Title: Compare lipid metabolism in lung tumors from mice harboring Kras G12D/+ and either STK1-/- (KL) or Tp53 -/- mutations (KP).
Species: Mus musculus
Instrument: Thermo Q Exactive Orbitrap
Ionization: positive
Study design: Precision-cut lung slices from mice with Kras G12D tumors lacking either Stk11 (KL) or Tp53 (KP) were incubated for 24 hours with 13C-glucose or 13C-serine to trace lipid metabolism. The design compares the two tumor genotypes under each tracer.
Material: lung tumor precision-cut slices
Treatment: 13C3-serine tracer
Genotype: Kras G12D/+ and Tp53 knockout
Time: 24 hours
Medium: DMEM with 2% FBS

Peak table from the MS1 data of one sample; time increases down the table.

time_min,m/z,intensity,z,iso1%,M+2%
13.40,1635.418,9.8e5,1,116,-
13.41,837.671,4.7e6,1,29,-
13.41,825.747,1.1e6,-,-,-
13.41,844.722,8.9e5,1,49,-
13.41,1594.270,6.4e5,-,-,-
13.45,824.614,3.5e6,1,63,29
13.45,848.650,2.0e6,1,45,-
13.45,608.624,1.4e6,-,-,-
13.45,799.639,6.6e5,-,-,-
13.46,626.635,1.7e6,-,-,-
13.46,812.617,8.7e5,-,-,-
13.46,644.597,5.9e5,-,-,-
13.46,720.554,5.7e5,-,-,-
13.46,688.579,5.3e5,-,-,-
13.47,768.589,7.8e5,-,-,-
13.47,918.702,3.2e6,-,-,-
13.47,648.555,9.3e5,1,54,-
13.47,649.622,9.0e5,-,-,-
13.47,796.666,5.3e5,-,-,-
13.48,806.607,2.1e6,1,57,-
13.48,758.605,1.2e6,1,52,-
13.48,644.561,1.2e6,1,65,-
13.48,795.645,5.2e5,-,-,-
13.49,569.513,5.3e6,1,42,10
13.49,801.657,1.7e6,1,34,-
13.49,794.604,5.5e5,-,-,-
13.50,774.600,4.6e6,1,46,20
13.50,883.794,8.1e5,-,-,-
13.50,940.796,7.8e5,-,-,-
13.50,796.583,5.4e5,-,-,-
13.50,585.560,5.2e5,-,-,-
13.51,917.699,5.0e6,-,-,-
13.51,783.609,2.0e6,-,-,-
13.51,880.749,8.6e5,-,-,-
13.51,851.708,6.5e5,-,-,-
13.51,1160.002,6.3e5,1,79,-
13.51,1030.880,6.2e5,1,61,-
13.51,607.470,6.0e5,-,-,-
13.51,1775.506,5.9e5,-,-,-
13.52,800.653,3.6e6,-,-,-
13.52,509.492,1.9e6,1,42,-
13.52,527.503,1.5e6,1,27,-
13.52,624.556,1.5e6,1,36,-
13.52,552.571,9.5e5,-,-,-
13.52,974.806,8.8e5,-,-,-
13.52,819.657,5.8e5,-,-,-
13.53,797.653,1.2e6,1,55,-
13.53,874.669,6.2e5,-,-,-
13.53,870.623,6.0e5,-,-,-
13.53,549.487,5.9e5,-,-,-
13.53,536.548,5.5e5,-,-,-
13.53,976.794,5.4e5,-,-,-
13.54,836.697,4.9e6,1,66,30
13.54,786.682,3.3e6,1,64,101
13.54,645.545,2.0e6,1,48,-
13.54,902.807,1.8e6,-,-,-
13.54,939.794,1.2e6,-,-,-
13.54,664.578,1.2e6,-,-,-
13.54,926.759,1.1e6,1,57,-
13.54,919.704,1.1e6,-,-,-
13.54,544.530,9.8e5,-,-,-
13.54,589.519,7.4e5,-,-,-
13.54,858.678,7.4e5,-,-,-
13.54,1776.509,6.0e5,-,-,-
13.54,926.780,2.6e6,1,60,20
13.54,818.684,1.3e6,1,55,-
13.54,981.866,5.7e5,-,-,-
13.54,874.866,5.5e5,-,-,-
13.55,779.695,7.5e5,-,-,-
13.56,934.813,8.0e5,-,-,-
13.57,938.792,2.1e6,-,-,-
13.57,869.849,1.1e6,1,53,-
13.57,958.785,1.0e6,-,-,-
13.57,744.590,9.0e5,-,-,-
13.57,1500.336,5.5e5,-,-,-
13.58,712.587,1.6e6,1,54,-
13.58,668.655,1.4e6,1,50,-
13.58,642.579,1.3e6,1,44,-
13.58,579.582,8.7e5,-,-,-
13.58,844.644,6.9e5,-,-,-
13.58,652.651,6.5e5,-,-,-
13.58,956.739,6.4e5,1,58,-
13.58,584.576,6.2e5,-,-,-
13.58,1652.377,5.7e5,1,95,-
13.58,1781.465,5.6e5,-,-,-
13.58,881.889,5.2e5,-,-,-
13.59,912.837,2.3e6,1,60,-
13.59,906.821,1.6e6,-,-,-
13.59,888.801,8.7e5,-,-,-
13.59,852.692,5.6e5,-,-,-
13.60,800.616,5.2e6,1,57,15
13.60,861.681,4.2e6,1,58,21
13.60,834.714,2.9e6,1,28,-
13.60,932.806,2.3e6,1,77,-
13.60,794.642,8.4e5,-,-,-
13.60,834.680,7.6e5,-,-,-
13.60,959.789,6.8e5,-,-,-
13.60,733.634,6.1e5,-,-,-
13.60,996.732,5.6e5,1,63,-
13.61,812.697,5.5e6,-,-,-
13.61,851.671,1.7e6,1,26,-
13.61,861.822,1.7e6,-,-,-
13.61,644.551,1.3e6,-,-,-
13.61,650.644,8.2e5,-,-,-
13.61,873.641,7.6e5,-,-,-
13.61,651.647,6.3e5,-,-,-
13.61,1000.765,5.8e5,-,-,-
13.61,914.850,9.6e5,1,87,45
13.63,833.710,4.7e6,-,-,-
13.63,905.817,3.5e6,-,-,-
13.63,827.672,1.0e6,-,-,-
13.63,568.529,7.9e5,-,-,-
13.63,603.525,7.6e5,-,-,-
13.64,852.792,5.7e6,-,-,-
13.64,900.801,5.6e6,1,64,-
13.64,798.682,4.8e6,1,53,33
13.64,880.775,3.7e6,-,-,-
13.64,595.529,3.6e6,-,-,-
13.64,909.772,3.5e6,1,38,-
13.64,832.240,3.0e6,1,70,51
13.64,856.723,2.8e6,1,54,-
13.64,647.501,1.6e6,1,43,-
13.64,609.524,1.4e6,-,-,-
13.64,1547.332,1.3e6,-,-,-
13.64,778.691,1.2e6,-,-,-
13.64,868.846,1.1e6,-,-,-
13.64,725.700,1.0e6,-,-,-
13.64,879.882,9.4e5,-,-,-
13.64,759.637,7.0e5,-,-,-
13.64,858.811,6.6e5,-,-,-
13.65,617.511,3.5e6,1,52,9
13.65,863.829,2.1e6,1,81,105
13.65,780.671,1.5e6,1,54,-
13.65,1549.338,8.0e5,-,-,-
13.65,982.785,6.4e5,1,71,-
13.66,826.668,1.6e6,-,-,-
13.66,907.823,7.2e5,-,-,-
13.66,793.613,6.9e5,-,-,-
13.66,836.543,6.5e5,-,-,-
13.66,820.663,6.2e5,-,-,-
13.66,848.615,6.1e5,-,-,-
13.66,844.606,5.5e5,-,-,-
13.67,596.597,4.6e6,1,59,-
13.67,1314.201,4.1e6,1,89,47
13.67,610.592,2.9e6,1,55,-
13.67,705.661,2.6e6,1,49,19
13.67,596.533,1.3e6,-,-,-
13.67,857.808,1.0e6,-,-,-
13.67,773.653,8.7e5,1,59,-
13.67,1263.117,8.0e5,1,74,-
13.67,852.743,7.7e5,-,-,-
13.68,859.726,3.8e6,1,62,25
13.68,684.568,2.6e6,1,52,-
13.68,867.842,1.9e6,-,-,-
13.68,1525.347,1.7e6,1,76,51
13.68,1548.335,1.3e6,-,-,-
13.68,890.662,1.2e6,1,76,-
13.68,864.646,9.7e5,-,-,-
13.68,860.818,9.7e5,-,-,-
13.68,1502.353,9.5e5,1,72,55
13.68,1524.335,9.2e5,-,-,-
13.68,875.870,7.2e5,1,71,-
13.68,724.644,5.5e5,-,-,-
13.68,650.571,7.1e5,-,-,-
13.69,874.631,1.1e6,1,53,-
13.69,536.511,9.3e5,-,-,-
13.70,1523.330,8.8e5,-,-,-
13.70,1501.348,7.3e5,-,-,-
13.70,1576.368,5.9e5,-,-,-
13.71,640.624,3.3e6,1,41,10
13.71,877.876,8.0e5,-,-,-
13.72,570.545,1.8e6,1,43,-
13.72,1076.788,6.3e5,1,90,-
13.72,1002.774,6.0e5,-,-,-
13.72,784.618,5.9e5,-,-,-
13.73,908.769,4.9e6,-,-,-
13.73,824.616,3.8e6,1,43,-
13.73,823.666,2.6e6,1,51,17
13.73,553.519,2.1e6,1,50,-
13.73,724.696,1.6e6,-,-,-
13.73,808.739,7.0e5,-,-,-
13.73,814.633,5.4e5,-,-,-
13.74,837.682,5.2e6,1,67,-
13.74,916.678,3.7e6,1,43,19
13.74,881.778,2.6e6,-,-,-
13.74,879.761,1.6e6,-,-,-
13.74,691.527,1.5e6,1,45,-
13.74,862.825,1.3e6,-,-,-
13.74,859.814,1.0e6,-,-,-
13.74,639.474,6.1e5,-,-,-
13.75,623.501,4.2e6,1,46,-
13.75,669.545,2.3e6,1,52,-
13.75,630.544,1.2e6,-,-,-
13.75,868.670,5.7e5,-,-,-
13.75,622.613,3.5e6,1,62,29
13.75,535.508,2.3e6,-,-,-
13.76,651.534,1.7e6,1,47,-
13.76,609.524,1.3e6,1,47,-
13.76,665.490,5.2e5,-,-,-
13.77,864.708,1.6e6,-,-,-
13.78,649.516,3.7e6,1,54,-
13.78,668.561,3.4e6,1,47,-
13.78,590.586,2.6e6,1,45,-
13.78,608.597,2.6e6,1,36,-
13.78,772.665,1.8e6,-,-,-
13.78,660.558,1.7e6,1,41,-
13.78,962.757,1.1e6,1,72,-
13.78,631.548,5.4e5,-,-,-
13.79,866.663,5.4e6,1,57,-
13.79,914.723,2.8e6,-,-,-
13.79,688.620,1.0e6,1,61,-
13.79,654.596,7.6e5,-,-,-
13.79,1052.787,7.5e5,1,80,-
13.80,960.876,1.7e6,-,-,-
13.80,740.522,1.2e6,1,51,-
13.80,916.727,7.9e5,-,-,-
13.81,878.758,2.3e6,-,-,-
13.81,849.680,1.0e6,1,46,-
13.81,977.799,5.8e5,-,-,-
13.81,732.590,1.6e6,1,54,-
13.81,876.683,1.1e6,-,-,-
13.81,664.602,6.1e5,-,-,-
13.82,826.632,4.5e6,1,64,21
13.82,952.744,4.1e6,1,40,-
13.82,594.545,3.8e6,1,46,-
13.82,967.715,1.7e6,-,-,-
13.82,915.726,1.5e6,-,-,-
13.82,865.711,1.2e6,-,-,-
13.82,674.634,9.1e5,-,-,-
13.82,804.647,6.8e5,-,-,-
13.82,754.654,6.0e5,-,-,-
13.82,941.858,5.3e5,-,-,-
13.83,810.600,3.5e6,-,-,-
13.83,761.588,3.3e6,-,-,-
13.83,894.684,2.6e6,-,-,-
13.83,957.866,2.3e6,-,-,-
13.83,808.621,2.3e6,1,51,-
13.83,759.573,2.3e6,-,-,-
13.83,787.604,2.0e6,-,-,-
13.83,736.575,1.6e6,-,-,-
13.83,703.574,1.6e6,1,58,-
13.83,671.560,1.1e6,1,52,-
13.83,769.557,1.0e6,-,-,-
13.83,773.669,9.4e5,-,-,-
13.83,788.543,8.1e5,-,-,-
13.83,744.590,6.0e5,1,66,-
13.83,1022.816,5.4e5,-,-,-
13.84,654.618,4.9e6,1,43,-
13.84,665.581,9.2e5,-,-,-
13.84,976.795,9.0e5,-,-,-
13.84,914.661,6.7e5,-,-,-
13.84,887.789,6.5e5,-,-,-
13.84,962.884,5.2e5,-,-,-
13.85,694.610,1.0e6,1,45,-
13.85,911.786,6.1e5,-,-,-
13.86,575.503,3.7e6,-,-,-
13.86,1028.789,9.7e5,1,72,-
13.86,815.554,8.1e5,-,-,-
13.86,976.764,6.4e5,-,-,-
13.86,693.542,5.2e5,-,-,-
13.87,667.526,5.6e6,1,44,12
13.87,956.863,3.9e6,-,-,-
13.87,600.506,1.0e6,-,-,-
13.87,961.880,9.6e5,-,-,-
13.87,932.767,9.0e5,-,-,-
13.87,891.666,7.2e5,-,-,-
13.87,851.711,6.5e5,1,76,-
13.87,836.542,5.8e5,-,-,-
13.87,806.567,5.2e5,-,-,-
13.88,772.273,2.8e6,1,65,44
13.88,712.587,2.3e6,1,46,-
13.88,915.794,1.9e6,-,-,-
13.88,738.603,1.1e6,1,59,-
13.88,611.539,8.7e5,-,-,-
13.88,988.807,7.1e5,1,69,-
13.88,900.647,6.2e5,-,-,-
13.88,790.631,5.2e5,-,-,-
13.88,576.506,1.6e6,-,-,-
13.88,653.550,1.4e6,-,-,-
13.88,968.718,1.1e6,-,-,-
13.88,886.786,9.3e5,-,-,-
13.88,871.689,5.6e5,-,-,-
13.89,902.780,3.9e6,1,62,-
13.89,585.524,3.7e6,1,49,-
13.89,950.818,2.3e6,1,80,29
13.89,1732.461,1.3e6,-,-,-
13.89,740.640,9.9e5,-,-,-
13.89,622.548,6.2e5,-,-,-
13.90,625.516,5.2e6,1,45,-
13.90,670.576,4.3e6,1,50,12
13.90,929.817,3.7e6,-,-,-
13.90,643.527,3.4e6,-,-,-
13.90,855.744,2.6e6,1,62,-
13.90,600.556,1.3e6,1,55,-
13.90,734.605,6.1e5,-,-,-
13.90,800.697,6.1e5,-,-,-
13.91,774.636,9.4e5,1,50,-
13.91,641.581,7.8e5,-,-,-
13.92,599.503,2.2e6,-,-,-
13.92,758.604,2.1e6,1,55,-
13.92,565.519,1.7e6,1,48,-
13.92,621.546,1.7e6,-,-,-
13.92,1727.507,1.3e6,1,109,-
13.92,1733.465,1.2e6,1,67,-
13.93,893.699,5.5e6,1,67,22
13.93,644.531,1.5e6,-,-,-
13.93,930.824,1.4e6,-,-,-
13.93,916.796,1.0e6,1,47,-
13.93,654.553,6.8e5,-,-,-
13.94,640.578,4.4e6,-,-,-
13.94,959.873,2.7e6,-,-,-
13.94,837.765,9.1e5,-,-,-
13.94,813.547,9.0e5,1,51,-
13.94,933.769,6.5e5,-,-,-
13.94,857.748,6.1e5,-,-,-
13.94,858.792,5.8e5,-,-,-
13.95,728.633,2.1e6,1,57,-
13.95,800.653,1.4e6,-,-,-
13.95,810.638,1.1e6,1,63,-
13.95,1729.514,8.5e5,-,-,-
13.95,904.787,7.5e5,-,-,-
13.95,914.792,2.7e6,-,-,-
13.95,942.694,1.7e6,1,64,-
13.95,536.548,1.3e6,-,-,-
13.95,953.826,9.8e5,-,-,-
13.95,830.662,9.6e5,1,61,-
13.95,652.550,6.6e5,-,-,-
13.96,844.724,2.4e6,1,25,-
13.96,671.614,9.0e5,-,-,-
13.96,523.508,6.5e5,-,-,-
13.96,935.839,5.5e5,1,85,-
13.97,561.524,4.3e6,1,44,12
13.97,656.594,5.8e5,-,-,-
13.98,776.652,1.9e6,1,54,17
13.98,801.656,6.2e5,-,-,-
13.99,926.809,3.5e6,-,-,-
13.99,853.687,9.8e5,-,-,-
13.99,631.621,7.7e5,-,-,-
13.99,854.718,5.8e5,-,-,-
13.99,1689.415,5.8e5,1,132,-
14.00,692.654,3.6e6,1,42,9
14.00,670.611,1.5e6,-,-,-
14.00,595.604,1.2e6,-,-,-
14.00,671.560,1.0e6,1,43,-
14.00,918.740,5.7e5,-,-,-
14.01,876.644,1.3e6,1,35,-
14.01,684.649,1.1e6,1,52,-
14.01,690.593,8.3e5,1,50,-
14.01,1646.367,7.3e5,1,122,105
14.01,520.509,5.8e5,-,-,-
14.02,594.601,5.3e6,-,-,-
14.02,632.634,3.6e6,-,-,-
14.02,633.637,2.5e6,1,52,19
14.02,852.682,1.5e6,-,-,-
14.02,850.653,1.3e6,1,54,64
14.02,853.715,1.2e6,-,-,-
14.02,760.621,1.0e6,1,60,-
14.02,968.753,1.0e6,1,49,-
14.02,928.775,8.1e5,-,-,-
14.02,930.759,7.0e5,-,-,-
14.02,944.826,6.5e5,-,-,-
14.02,817.669,6.5e5,-,-,-
14.02,693.542,6.3e5,-,-,-
14.02,1691.421,6.0e5,-,-,-
14.02,980.844,5.4e5,-,-,-
14.02,1625.390,5.3e5,1,111,-
14.03,932.863,2.1e6,1,73,-
14.03,714.603,2.1e6,1,40,-
14.03,651.532,1.7e6,1,56,-
14.03,938.851,1.5e6,-,-,-
14.03,615.580,7.9e5,1,48,-
14.03,784.622,7.2e5,-,-,-
14.03,931.830,7.1e5,-,-,-
14.03,937.843,5.7e5,-,-,-
14.03,940.856,5.6e5,-,-,-
14.04,523.472,1.7e6,1,47,-
14.04,888.837,1.5e6,-,-,-
14.04,650.645,1.4e6,-,-,-
14.04,626.572,1.3e6,1,37,-
14.04,651.649,1.0e6,-,-,-
14.04,652.651,8.2e5,-,-,-
14.04,948.742,6.3e5,-,-,-
14.05,801.693,1.4e6,1,51,-
14.05,669.543,1.0e6,1,43,-
14.05,1006.880,5.5e5,-,-,-
14.06,773.653,4.9e6,1,54,21
14.06,919.697,4.0e6,1,31,-
14.06,552.571,2.2e6,1,43,-
14.06,642.618,2.1e6,1,47,13
14.06,860.695,1.8e6,1,53,24
14.06,939.857,1.3e6,-,-,-
14.06,630.597,6.1e5,-,-,-
14.06,983.880,6.0e5,-,-,-
14.07,803.700,5.5e6,1,54,37
14.07,660.628,2.8e6,1,46,-
14.07,636.558,2.0e6,1,40,-
14.07,614.576,1.2e6,-,-,-
14.07,610.613,8.2e5,1,40,-
14.07,595.559,7.0e5,-,-,-
14.07,680.612,5.2e5,-,-,-
